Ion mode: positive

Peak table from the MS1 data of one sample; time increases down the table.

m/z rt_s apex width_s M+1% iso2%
353.065 55 2.0e1 2 - -
157.052 55 5.8e1 2 - -
161.095 55 5.4e1 3 - -
109.033 56 5.9e1 3 - -
115.043 56 4.2e1 4 - -
385.073 56 3.8e1 4 - -
271.077 57 5.5e1 4 - -
1409.312 57 3.0e1 3 - -
708.169 57 4.3e1 3 - -
448.144 57 4.1e1 4 - -
784.168 57 3.4e1 4 - -
112.054 57 2.7e1 4 - -
1081.182 57 2.0e1 3 - -
836.062 58 6.0e1 6 - -
414.029 58 5.4e1 4 - -
174.076 58 4.3e1 2 - -
293.997 58 2.8e1 4 - -
805.124 58 2.9e1 4 - -
777.077 58 2.6e1 3 - -
503.183 59 2.9e1 3 - -
874.021 59 2.8e1 6 - -
106.055 59 1.1e1 4 - -
531.031 59 4.7e1 3 - -
1202.137 60 1.5e1 3 - -
934.051 60 1.0e1 4 - -
130.057 60 5.4e1 5 - -
113.965 61 1.8e1 4 - -
258.106 61 9.1e0 5 - -
247.041 62 4.3e1 3 - -
367.982 62 1.4e1 6 - -
305.128 62 1.3e1 5 - -
159.942 62 8.1e0 3 - -
231.969 63 1.3e1 4 - -
147.077 64 1.7e1 10 - -
134.054 65 1.5e1 4 - -
116.044 65 8.1e0 6 - -
138.060 66 2.0e1 4 - -
322.959 67 3.9e1 6 - -
229.968 67 2.2e1 4 - -
531.036 67 2.2e1 4 - -
